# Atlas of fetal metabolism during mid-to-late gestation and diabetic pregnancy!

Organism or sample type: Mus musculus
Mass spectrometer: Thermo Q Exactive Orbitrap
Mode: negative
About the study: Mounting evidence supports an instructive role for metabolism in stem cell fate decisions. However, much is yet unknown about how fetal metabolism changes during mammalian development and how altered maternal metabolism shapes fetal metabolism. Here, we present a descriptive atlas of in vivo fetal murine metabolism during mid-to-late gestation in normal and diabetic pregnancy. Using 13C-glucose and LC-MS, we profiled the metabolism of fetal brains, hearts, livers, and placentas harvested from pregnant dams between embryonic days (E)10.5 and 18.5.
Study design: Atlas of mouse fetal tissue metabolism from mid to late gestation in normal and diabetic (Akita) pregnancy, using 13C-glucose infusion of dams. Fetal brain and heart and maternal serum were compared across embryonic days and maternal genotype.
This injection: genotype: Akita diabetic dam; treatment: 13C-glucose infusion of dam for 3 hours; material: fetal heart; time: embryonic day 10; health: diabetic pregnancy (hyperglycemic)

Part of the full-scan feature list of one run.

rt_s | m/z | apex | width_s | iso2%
652 | 189.0390 | 3.0e5 | 17 | -
652 | 187.0233 | 2.8e5 | 21 | -
652 | 219.0498 | 9.5e4 | 21 | -
652 | 225.0140 | 7.2e4 | 41 | -
652 | 217.0341 | 5.7e4 | 41 | -
652 | 237.0393 | 4.1e4 | 17 | -
652 | 254.8744 | 3.9e4 | 62 | -
652 | 125.0229 | 3.4e4 | 21 | -
652 | 297.0452 | 3.4e4 | 17 | -
652 | 232.8921 | 3.3e4 | 52 | -
652 | 96.9786 | 2.7e4 | 79 | -
652 | 238.0346 | 2.6e4 | 35 | -
652 | 262.0559 | 2.1e4 | 17 | -
652 | 194.0284 | 2.0e4 | 35 | -
652 | 155.0194 | 2.0e4 | 14 | -
652 | 330.8691 | 1.9e4 | 41 | -
652 | 238.0095 | 1.6e4 | 17 | -
652 | 249.9985 | 1.3e4 | 21 | -
652 | 261.0605 | 1.2e4 | 17 | -
652 | 196.0235 | 1.2e4 | 24 | -
652 | 136.0388 | 1.0e4 | 55 | -
656 | 176.9345 | 1.5e5 | 55 | -
656 | 154.9640 | 1.3e5 | 21 | -
656 | 174.9455 | 1.2e5 | 59 | -
656 | 237.0241 | 9.1e4 | 17 | -
656 | 336.8860 | 8.7e4 | 45 | -
656 | 292.9224 | 8.7e4 | 38 | -
656 | 254.9122 | 7.8e4 | 42 | -
656 | 223.0234 | 6.6e4 | 14 | -
656 | 220.8985 | 6.3e4 | 59 | -
656 | 147.0283 | 6.3e4 | 52 | -
656 | 195.9908 | 5.8e4 | 38 | -
656 | 179.0085 | 3.0e4 | 24 | -
656 | 358.8680 | 3.0e4 | 45 | -
656 | 214.0343 | 2.6e4 | 21 | -
656 | 294.8669 | 2.0e4 | 66 | -
656 | 352.8506 | 1.8e4 | 59 | -
656 | 256.0453 | 1.7e4 | 24 | -
656 | 171.0283 | 1.6e4 | 14 | -
656 | 232.0450 | 1.6e4 | 41 | -
656 | 213.0390 | 1.6e4 | 21 | -
656 | 276.8653 | 1.5e4 | 63 | -
656 | 236.8728 | 1.4e4 | 17 | -
656 | 244.0450 | 1.4e4 | 21 | -
656 | 374.8321 | 1.4e4 | 25 | -
656 | 135.0283 | 1.3e4 | 35 | -
656 | 256.9075 | 1.2e4 | 38 | -
659 | 216.9271 | 2.9e5 | 56 | -
659 | 118.9500 | 1.8e5 | 90 | -
659 | 157.0127 | 1.6e5 | 18 | -
659 | 314.9042 | 1.5e5 | 42 | -
659 | 139.9973 | 1.3e5 | 21 | -
659 | 238.9092 | 8.6e4 | 66 | -
659 | 260.8913 | 6.8e4 | 69 | -
659 | 152.9255 | 6.5e4 | 87 | -
659 | 198.9165 | 6.5e4 | 52 | -
659 | 190.9973 | 6.4e4 | 17 | -
659 | 163.0134 | 6.3e4 | 24 | -
659 | 192.9182 | 5.8e4 | 84 | -
659 | 412.8807 | 5.6e4 | 31 | -
659 | 150.9691 | 4.8e4 | 18 | -
659 | 434.8623 | 3.8e4 | 35 | -
659 | 252.9232 | 2.5e4 | 38 | -
659 | 196.9277 | 2.4e4 | 77 | -
659 | 449.9970 | 2.2e4 | 63 | -
659 | 250.0096 | 2.2e4 | 38 | -
659 | 232.9014 | 2.1e4 | 52 | -
659 | 334.8782 | 1.9e4 | 38 | -
659 | 300.8837 | 1.9e4 | 70 | -
659 | 215.9958 | 1.8e4 | 17 | -
659 | 147.0072 | 1.8e4 | 14 | -
659 | 330.0380 | 1.8e4 | 84 | -
659 | 504.0093 | 1.7e4 | 42 | -
659 | 532.8403 | 1.6e4 | 25 | -
659 | 380.8496 | 1.5e4 | 35 | -
659 | 278.8893 | 1.5e4 | 66 | -
659 | 239.0297 | 1.3e4 | 14 | -
659 | 236.9203 | 1.2e4 | 63 | -
659 | 128.0702 | 1.2e4 | 35 | -
659 | 247.0097 | 1.1e4 | 31 | -
659 | 352.8601 | 1.1e4 | 35 | -
659 | 268.0453 | 1.1e4 | 31 | -
659 | 265.0204 | 1.1e4 | 24 | -
663 | 207.0034 | 1.0e5 | 31 | -
663 | 207.0134 | 9.2e4 | 31 | -
663 | 183.0300 | 5.8e4 | 55 | -
663 | 233.0292 | 2.6e4 | 69 | -
663 | 173.0439 | 2.6e4 | 28 | -
663 | 258.8906 | 2.4e4 | 80 | -
663 | 174.9164 | 2.4e4 | 84 | -
663 | 456.8451 | 2.0e4 | 35 | -
663 | 189.1233 | 1.9e4 | 17 | -
663 | 174.0392 | 1.9e4 | 28 | -
663 | 195.0498 | 1.5e4 | 42 | -
663 | 217.9751 | 1.5e4 | 34 | -
663 | 294.9037 | 1.4e4 | 84 | -
663 | 289.0559 | 1.3e4 | 66 | -
663 | 259.0451 | 1.3e4 | 35 | -
663 | 454.8369 | 1.2e4 | 28 | -
666 | 205.0340 | 2.2e5 | 17 | -
666 | 133.0127 | 1.8e5 | 21 | 11
666 | 158.9425 | 1.5e5 | 84 | -
666 | 304.0775 | 1.1e5 | 17 | -
666 | 177.0026 | 7.8e4 | 17 | -
666 | 95.0235 | 4.3e4 | 21 | -
666 | 406.0331 | 3.7e4 | 52 | -
666 | 215.0184 | 2.7e4 | 21 | -
666 | 402.0540 | 2.5e4 | 14 | -
666 | 267.0348 | 2.4e4 | 21 | -
666 | 223.9937 | 2.4e4 | 28 | -
666 | 134.9239 | 1.6e4 | 90 | -
666 | 254.0296 | 1.6e4 | 56 | -
666 | 231.9988 | 1.6e4 | 31 | -
666 | 547.9741 | 1.4e4 | 38 | -
666 | 186.0027 | 1.3e4 | 28 | -
666 | 396.8526 | 1.3e4 | 31 | -
666 | 121.0234 | 1.1e4 | 331 | -
666 | 96.9921 | 1.0e4 | 80 | -
666 | 200.0189 | 1.0e4 | 21 | -
670 | 304.0598 | 2.3e5 | 17 | -
670 | 308.0563 | 1.9e5 | 87 | -
670 | 131.0810 | 1.3e5 | 24 | -
670 | 203.0184 | 1.0e5 | 28 | -
670 | 136.9605 | 9.9e4 | 87 | -
670 | 166.9640 | 6.0e4 | 17 | -
670 | 251.0403 | 5.1e4 | 24 | -
670 | 180.9507 | 4.8e4 | 90 | -
670 | 428.0149 | 4.4e4 | 59 | -
670 | 172.9566 | 3.4e4 | 66 | -
670 | 213.0029 | 2.8e4 | 21 | -
670 | 370.9986 | 2.1e4 | 17 | -
670 | 276.8941 | 2.0e4 | 59 | -
670 | 245.0292 | 1.9e4 | 63 | -
670 | 525.9919 | 1.9e4 | 45 | -
670 | 176.0202 | 1.8e4 | 21 | -
670 | 163.0234 | 1.8e4 | 41 | -
670 | 199.0234 | 1.7e4 | 17 | -
670 | 356.8598 | 1.5e4 | 38 | -
670 | 124.0025 | 1.5e4 | 24 | -
670 | 273.0223 | 1.4e4 | 24 | -
670 | 197.0187 | 1.4e4 | 21 | -
670 | 229.0342 | 1.4e4 | 52 | -
670 | 166.0763 | 1.0e4 | 100 | -
673 | 286.0121 | 7.4e4 | 80 | -
673 | 178.0244 | 4.6e4 | 21 | -
673 | 176.9405 | 3.5e4 | 87 | -
673 | 167.9428 | 2.7e4 | 83 | -
673 | 204.0037 | 2.5e4 | 28 | -
673 | 240.8888 | 2.0e4 | 73 | -
673 | 247.0448 | 1.8e4 | 48 | -
673 | 234.9250 | 1.6e4 | 87 | -
673 | 161.0918 | 1.6e4 | 17 | -
673 | 146.0444 | 1.3e4 | 144 | -
673 | 330.8784 | 1.3e4 | 66 | -
673 | 266.0298 | 1.1e4 | 38 | -
673 | 261.0243 | 1.1e4 | 14 | -
677 | 198.0143 | 1.8e5 | 17 | -
677 | 116.9814 | 9.4e4 | 24 | -
677 | 126.0293 | 7.9e4 | 17 | -
677 | 224.9145 | 7.6e4 | 84 | -
677 | 182.9331 | 6.1e4 | 31 | -
677 | 161.0439 | 4.7e4 | 45 | -
677 | 136.9480 | 4.3e4 | 90 | -
677 | 117.0311 | 3.5e4 | 17 | -
677 | 264.9074 | 2.4e4 | 80 | -
677 | 117.0223 | 2.3e4 | 14 | -
677 | 267.0742 | 1.4e4 | 31 | -
677 | 182.9403 | 1.4e4 | 35 | -
677 | 347.9863 | 1.2e4 | 66 | -
677 | 280.8722 | 1.2e4 | 70 | -
680 | 182.9366 | 7.7e4 | 35 | -
680 | 99.0071 | 4.7e4 | 21 | -
680 | 234.0032 | 3.1e4 | 28 | -
680 | 307.9940 | 3.1e4 | 77 | -
680 | 386.0323 | 1.7e4 | 17 | -
680 | 280.0451 | 1.0e4 | 14 | -
680 | 276.0250 | 1.0e4 | 17 | -
684 | 182.9544 | 7.0e4 | 193 | -
684 | 223.0234 | 5.4e4 | 17 | -
684 | 179.0198 | 3.1e4 | 21 | -
684 | 184.9512 | 2.2e4 | 225 | -
684 | 223.0096 | 1.8e4 | 24 | -
684 | 216.9145 | 1.5e4 | 66 | -
684 | 179.0336 | 1.2e4 | 14 | -
684 | 316.8473 | 1.1e4 | 17 | -
687 | 240.8697 | 4.2e5 | 17 | -
687 | 163.9974 | 3.1e5 | 21 | -
687 | 238.8690 | 2.8e5 | 17 | -
687 | 162.8919 | 2.8e5 | 17 | -
687 | 237.8700 | 2.8e5 | 17 | -
687 | 234.8710 | 2.5e5 | 17 | -
687 | 160.8912 | 1.8e5 | 21 | -
687 | 159.8924 | 1.8e5 | 17 | -
687 | 197.0078 | 1.7e5 | 24 | -
687 | 242.8717 | 1.6e5 | 17 | -
687 | 239.8703 | 1.6e5 | 17 | -
687 | 156.8933 | 1.5e5 | 17 | -
687 | 236.8691 | 1.5e5 | 17 | -
687 | 164.8940 | 1.1e5 | 17 | -
687 | 161.8925 | 1.0e5 | 21 | -
